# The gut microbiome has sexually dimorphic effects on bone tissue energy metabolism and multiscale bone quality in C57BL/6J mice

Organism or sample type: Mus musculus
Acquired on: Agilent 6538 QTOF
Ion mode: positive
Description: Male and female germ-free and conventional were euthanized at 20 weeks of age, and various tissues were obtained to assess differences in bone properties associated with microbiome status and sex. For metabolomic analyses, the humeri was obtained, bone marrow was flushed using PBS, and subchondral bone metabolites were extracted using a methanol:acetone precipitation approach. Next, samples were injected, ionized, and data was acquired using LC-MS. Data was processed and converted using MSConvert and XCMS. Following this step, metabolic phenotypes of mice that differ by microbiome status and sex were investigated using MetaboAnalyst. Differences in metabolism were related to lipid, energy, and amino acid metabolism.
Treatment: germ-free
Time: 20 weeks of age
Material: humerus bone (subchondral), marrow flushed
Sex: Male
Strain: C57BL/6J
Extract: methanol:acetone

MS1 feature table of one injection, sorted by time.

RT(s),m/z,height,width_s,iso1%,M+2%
341,500.267,3.6e3,10,-,-
341,128.140,2.1e3,14,-,-
342,126.965,4.9e3,18,-,-
342,341.299,2.4e3,5,-,-
344,124.210,4.2e3,11,-,-
344,479.287,3.0e3,5,-,-
345,174.143,3.3e3,14,-,-
347,476.269,5.9e3,10,-,-
347,933.532,4.3e3,15,64,-
347,651.526,3.1e3,11,-,-
347,124.408,2.9e3,12,-,-
348,887.555,4.2e3,18,62,-
348,931.516,3.4e3,15,72,-
348,124.357,2.8e3,12,-,-
348,885.538,2.2e3,12,-,-
348,907.519,1.9e3,8,-,-
349,139.117,6.2e3,38,-,-
349,965.538,4.9e3,7,-,-
349,164.925,3.5e3,11,-,-
349,124.400,2.6e3,12,-,-
351,491.786,6.1e3,7,-,-
351,124.237,4.6e3,15,-,-
351,137.922,2.5e3,8,-,-
351,124.415,2.5e3,8,-,-
351,114.891,2.1e3,10,-,-
351,124.516,1.9e3,14,-,-
352,124.260,4.8e3,19,-,-
353,900.540,5.8e3,7,-,-
353,111.940,4.6e3,23,-,-
353,107.965,3.6e3,16,-,-
353,493.105,3.5e3,8,-,-
353,226.152,3.3e3,22,-,-
353,141.933,3.0e3,12,-,-
353,460.262,2.6e3,12,-,-
353,124.450,2.4e3,8,-,-
353,101.114,2.4e3,7,-,-
355,511.098,2.4e3,7,-,-
356,395.097,3.3e3,14,-,-
357,812.543,4.9e3,5,-,-
359,124.253,4.5e3,16,-,-
359,124.272,4.3e3,10,-,-
360,913.522,6.7e3,7,92,-
360,818.591,6.4e3,7,-,-
360,124.210,5.2e3,16,-,-
360,124.322,3.6e3,20,-,-
362,166.133,6.6e3,11,-,-
362,898.458,5.0e3,8,-,-
362,124.307,3.7e3,10,-,-
366,139.121,5.4e3,14,-,-
366,126.089,5.1e3,90,-,-
366,909.535,3.9e3,16,-,-
367,111.943,7.1e3,25,-,-
367,772.609,6.5e3,5,-,-
367,125.134,3.1e3,16,-,-
368,840.513,6.0e3,5,-,-
370,718.565,4.1e3,5,-,-
371,570.272,5.7e3,22,-,-
372,728.509,5.0e3,7,-,-
372,113.939,4.5e3,10,-,-
372,124.318,3.1e3,7,-,-
372,123.154,3.0e3,44,-,-
374,460.262,4.2e3,15,-,-
375,174.143,5.9e3,31,-,-
375,137.922,2.6e3,25,-,-
377,546.279,7.2e3,8,-,-
377,166.128,6.5e3,26,-,-
377,535.811,6.3e3,5,-,-
377,104.954,2.5e3,10,-,-
378,790.547,2.5e3,11,-,-
378,114.091,2.5e3,11,-,-
378,256.818,2.4e3,14,-,-
379,526.306,6.3e3,27,-,-
379,548.288,2.5e3,25,-,-
381,853.573,3.2e3,5,-,-
381,116.106,2.9e3,19,-,-
382,254.144,2.0e3,16,-,-
382,138.965,1.8e3,22,-,-
382,124.493,1.5e3,8,-,-
383,166.133,4.6e3,57,-,-
385,198.125,2.8e3,22,-,-
385,245.182,2.1e3,14,-,-
386,108.080,7.1e3,20,-,-
386,124.299,2.6e3,22,-,-
386,130.155,2.0e3,29,-,-
386,128.140,1.8e3,18,-,-
386,1221.981,1.4e3,12,-,-
387,122.903,3.9e3,50,-,-
387,169.983,1.8e3,12,-,-
387,151.126,1.5e3,8,-,-
389,643.279,1.9e3,16,-,-
389,123.939,1.6e3,15,-,-
390,557.825,6.1e3,7,-,-
390,113.939,5.2e3,25,-,-
390,568.289,4.7e3,7,54,-
390,117.957,2.0e3,30,-,-
391,806.566,2.6e3,10,-,-
391,124.361,1.9e3,11,-,-
391,124.400,1.6e3,7,-,-
393,217.103,5.2e3,599,-,-
393,139.121,4.8e3,35,-,-
393,226.152,2.7e3,8,-,-
393,146.014,2.5e3,14,-,-
394,102.053,5.3e3,23,-,-
394,815.688,4.2e3,11,-,-
394,141.953,3.0e3,18,-,-
394,124.249,2.5e3,15,-,-
396,811.661,6.4e3,7,51,-
396,120.078,3.5e3,59,-,-
396,835.657,2.7e3,7,-,-
396,124.280,2.5e3,12,-,-
396,225.985,1.7e3,10,-,-
397,279.927,2.3e3,22,-,-
397,240.241,1.6e3,12,-,-
397,124.415,1.4e3,12,-,-
398,149.025,5.8e3,20,-,-
398,787.655,3.2e3,8,-,-
398,623.308,2.9e3,23,-,-
398,166.052,2.5e3,16,-,-
398,102.088,1.4e3,15,-,-
400,567.294,2.7e3,10,-,-
400,126.089,2.4e3,11,-,-
400,116.970,1.9e3,29,-,-
401,141.933,3.9e3,50,-,-
401,731.601,3.5e3,8,-,-
402,579.838,6.7e3,7,-,-
402,343.281,3.8e3,7,-,-
402,198.125,3.1e3,8,-,-
402,124.276,2.3e3,11,-,-
404,120.964,3.8e3,14,-,-
404,370.241,3.7e3,5,-,-
404,124.396,1.9e3,8,-,-
404,160.947,1.8e3,5,-,-
405,107.965,6.7e3,78,-,-
405,278.074,5.9e3,20,-,-
405,131.959,2.9e3,37,-,-
405,104.954,2.3e3,26,-,-
406,123.007,1.3e3,8,-,-
408,276.094,6.7e3,10,-,-
408,200.083,3.4e3,5,-,-
409,589.305,2.6e3,5,-,-
411,675.290,4.0e3,10,-,-
411,295.655,3.5e3,7,-,-
411,126.997,3.3e3,54,-,-
412,150.123,6.4e3,90,-,-
412,383.161,3.8e3,8,-,-
412,660.228,3.5e3,8,-,-
415,108.080,6.0e3,11,-,-
415,658.299,4.5e3,8,-,-
415,648.273,4.3e3,8,-,-
415,531.240,3.6e3,10,-,-
416,658.228,5.7e3,10,-,-
416,622.249,5.3e3,8,-,-
416,303.643,5.3e3,5,-,-
416,312.630,5.2e3,8,-,-
416,1157.637,3.7e3,7,-,-
417,128.960,4.9e3,114,-,-
419,562.318,6.7e3,5,-,-
419,560.300,5.0e3,7,-,-
419,203.145,4.8e3,27,-,-
420,280.073,3.1e3,7,-,-
421,237.987,6.2e3,12,-,-
421,603.292,5.3e3,5,-,-
421,576.275,4.9e3,7,-,-
421,140.540,4.2e3,10,-,-
423,516.301,7.2e3,7,-,-
423,586.304,6.9e3,7,-,-
423,586.228,6.6e3,7,-,-
423,459.241,4.7e3,7,-,-
423,316.021,4.5e3,8,-,-
423,580.281,4.5e3,5,-,-
423,123.139,3.8e3,12,-,-
424,148.529,4.0e3,8,-,-
426,110.941,4.5e3,41,-,-
426,116.069,4.5e3,34,-,-
426,166.128,3.8e3,15,-,-
427,123.154,2.2e3,230,-,-
428,425.224,3.2e3,7,-,-
428,160.947,2.7e3,31,-,-
428,149.935,2.3e3,23,-,-
428,122.141,1.7e3,127,-,-
430,506.353,3.3e3,7,-,-
430,126.089,2.7e3,25,-,-
430,122.903,2.5e3,26,-,-
430,174.143,2.3e3,11,-,-
430,124.260,1.8e3,11,-,-
431,504.336,7.1e3,7,-,-
431,147.087,6.2e3,298,-,-
431,260.656,5.1e3,5,-,-
431,139.121,4.8e3,78,-,-
431,130.096,2.3e3,14,-,-
431,146.064,2.3e3,10,-,-
431,226.152,2.1e3,5,-,-
432,236.076,3.8e3,22,-,-
432,305.154,2.2e3,14,-,-
432,133.036,2.2e3,10,-,-
432,100.928,2.0e3,23,-,-
432,214.136,1.9e3,10,-,-
432,113.068,1.8e3,11,-,-
432,152.901,1.8e3,14,-,-
435,141.933,4.3e3,23,-,-
435,104.954,2.3e3,19,-,-
436,133.964,2.6e3,54,-,-
436,117.957,2.5e3,76,-,-
436,108.910,1.5e3,15,-,-
438,110.005,4.5e3,109,-,-
438,159.965,2.0e3,31,-,-
438,124.334,1.3e3,5,-,-
439,439.900,3.0e3,7,-,-
439,154.129,2.8e3,22,-,-
439,656.347,2.7e3,5,-,-
439,129.933,2.7e3,18,-,-
439,146.068,2.6e3,16,-,-
439,125.134,1.4e3,12,-,-
441,141.957,6.3e3,91,-,-
441,130.155,2.2e3,25,-,-
441,182.958,1.8e3,12,-,-
442,158.959,1.7e3,12,-,-
443,198.121,2.8e3,26,-,-
443,124.245,1.7e3,5,-,-
445,124.191,1.8e3,10,-,-
446,121.086,2.3e3,37,-,-
447,115.960,6.8e3,59,-,-
447,110.945,3.6e3,8,-,-
447,178.884,3.2e3,23,-,-
447,111.965,2.0e3,121,-,-
449,108.961,2.6e3,8,-,-
449,232.886,2.4e3,46,-,-
449,150.933,1.7e3,10,-,-
449,161.101,1.4e3,16,-,-
450,197.891,2.8e3,54,-,-
450,124.202,1.6e3,16,-,-
450,163.966,1.5e3,12,-,-
451,670.869,4.9e3,7,-,-
451,110.941,4.5e3,114,-,-
451,166.128,3.4e3,23,-,-
451,677.361,2.5e3,8,63,-
451,124.218,1.6e3,11,-,-
451,226.158,1.6e3,15,-,-
453,174.143,2.7e3,15,-,-
453,198.125,2.4e3,12,-,-
453,126.993,1.9e3,8,-,-
453,206.885,1.6e3,14,-,-
454,220.860,3.5e3,61,-,-
454,220.932,2.1e3,12,-,-
454,124.194,1.7e3,10,-,-
454,227.111,1.5e3,10,-,-
456,108.080,4.5e3,12,-,-
456,185.058,2.6e3,52,-,-
456,122.080,2.0e3,29,-,-
457,124.175,2.1e3,18,-,-
457,104.951,1.8e3,7,-,-
458,295.188,1.9e3,26,-,-
458,102.053,1.8e3,8,-,-
458,282.902,1.4e3,11,-,-
460,205.905,3.8e3,127,-,-
460,100.928,3.1e3,18,-,-
460,295.147,2.0e3,23,-,-
460,254.866,1.5e3,8,-,-
461,114.914,5.4e3,18,-,-
461,162.916,5.0e3,94,-,-
461,221.874,2.0e3,71,-,-
461,134.896,1.8e3,11,-,-
462,115.975,6.9e3,148,-,-
462,143.995,5.6e3,105,-,-
462,469.252,5.5e3,8,55,-
462,692.378,5.2e3,7,80,-
462,246.857,2.5e3,117,-,-
462,134.891,2.2e3,23,-,-
464,108.957,3.8e3,12,-,-
464,140.915,3.4e3,57,-,-
464,318.871,2.4e3,80,-,-
464,125.068,1.9e3,30,-,-
465,178.889,3.0e3,16,-,-
465,141.978,1.6e3,11,-,-
466,231.905,5.0e3,117,-,-
466,212.100,4.2e3,38,-,-
466,191.072,2.9e3,67,-,-
466,256.902,2.4e3,123,-,-
466,116.970,2.0e3,14,-,-
466,130.155,1.9e3,11,-,-
466,112.976,1.7e3,20,-,-
468,168.111,4.6e3,40,-,-
468,125.984,3.6e3,74,-,-
468,111.088,2.4e3,10,-,-
468,124.183,2.0e3,12,-,-
468,124.322,1.2e3,12,-,-
469,147.108,4.0e3,52,-,-
469,227.111,1.7e3,11,-,-
470,142.974,4.5e3,188,-,-
470,105.940,2.6e3,15,-,-
472,170.087,6.7e3,50,-,-
472,144.927,2.1e3,34,-,-
472,334.847,1.3e3,10,-,-
473,714.394,4.0e3,5,70,-
473,242.126,2.3e3,14,-,-
473,125.964,1.9e3,15,-,-
475,153.064,3.8e3,48,-,-
475,123.135,3.5e3,20,-,-
475,100.932,2.7e3,10,-,-
475,161.977,2.0e3,14,-,-
475,130.998,1.9e3,11,-,-
476,238.997,6.1e3,26,-,-
476,285.089,2.5e3,30,-,-
476,282.902,1.8e3,12,-,-
477,120.933,4.6e3,29,-,-
477,223.030,2.2e3,27,-,-
479,123.139,3.4e3,10,-,-
479,166.133,2.8e3,18,-,-
479,257.242,2.5e3,49,-,-
479,102.923,2.2e3,14,-,-
479,160.947,2.0e3,34,-,-
480,126.101,4.3e3,57,-,-
480,102.937,2.9e3,76,-,-
480,174.143,2.9e3,25,-,-
480,245.013,2.8e3,30,-,-
480,125.960,1.7e3,7,-,-
481,226.158,2.0e3,20,-,-
483,100.928,2.3e3,5,-,-
484,498.596,6.0e3,5,-,-
484,498.938,5.7e3,5,-,-
484,121.086,2.6e3,78,-,-
484,227.111,1.9e3,8,-,-
485,141.953,6.3e3,10,-,-
485,110.974,2.4e3,54,-,-
487,232.886,2.1e3,29,-,-
487,104.954,2.0e3,12,-,-
488,122.080,1.6e3,15,-,-
488,110.115,1.4e3,11,-,-
490,115.960,6.3e3,50,-,-
490,178.884,3.1e3,20,-,-
490,124.218,1.4e3,27,-,-
494,123.135,3.2e3,31,-,-
494,184.883,1.8e3,33,-,-
494,112.976,1.8e3,42,-,-
494,413.261,1.6e3,12,-,-
495,513.610,4.1e3,7,-,-
495,174.874,2.2e3,50,-,-
495,288.918,2.2e3,286,-,-
495,149.935,2.0e3,14,-,-
495,104.954,1.8e3,22,-,-
496,162.123,2.3e3,59,-,-
496,116.947,2.1e3,18,-,-
496,226.152,1.7e3,35,-,-
496,285.089,1.7e3,14,-,-
498,150.123,4.1e3,29,-,-
498,292.875,1.4e3,10,-,-
499,114.914,5.6e3,25,-,-
499,204.884,4.5e3,42,-,-
500,123.962,6.7e3,210,-,-
500,120.968,6.6e3,234,-,-
500,220.932,1.8e3,80,-,-
502,100.928,3.2e3,14,-,-
502,198.125,1.6e3,34,-,-
505,197.891,2.0e3,60,-,-
506,527.951,5.0e3,7,114,-
506,526.298,3.4e3,8,-,-
506,124.299,1.3e3,12,-,-
506,124.318,1.1e3,10,-,-
507,305.154,2.8e3,97,-,-
507,159.965,2.0e3,15,-,-
507,130.155,1.9e3,10,-,-
507,114.088,1.6e3,20,-,-
507,124.194,1.5e3,15,-,-
509,117.957,1.9e3,20,-,-
509,245.095,1.7e3,49,-,-
510,166.133,3.5e3,29,-,-
510,226.948,2.2e3,31,-,-
510,220.880,1.8e3,20,-,-
510,135.923,1.7e3,35,-,-
511,201.883,2.7e3,151,-,-
511,121.964,1.6e3,20,-,-
513,100.928,3.1e3,8,-,-
514,174.143,2.8e3,49,-,-
515,125.960,1.9e3,45,-,-
517,542.627,6.2e3,10,82,-
517,160.982,3.5e3,272,-,-
517,124.175,1.8e3,54,-,-
518,139.117,2.2e3,34,-,-
518,178.884,1.7e3,11,-,-
518,133.964,1.6e3,8,-,-
520,324.886,1.6e3,31,-,-
521,204.889,4.0e3,59,-,-
521,123.139,3.0e3,8,-,-
521,159.965,1.9e3,8,-,-
521,124.264,1.3e3,14,-,-
522,126.101,2.1e3,18,-,-
522,158.959,1.5e3,15,-,-
522,1559.915,1.1e3,19,-,-
524,130.998,1.6e3,80,-,-
525,220.875,2.1e3,12,-,-
526,557.307,5.2e3,10,64,-
526,115.960,4.8e3,19,-,-
526,555.650,3.2e3,5,57,-
526,160.947,1.9e3,53,-,-
526,178.889,1.7e3,12,-,-
526,285.276,1.2e3,7,-,-
528,226.158,1.9e3,34,-,-
529,107.947,6.9e3,210,-,-
529,116.951,2.5e3,57,-,-
529,226.948,1.9e3,26,-,-
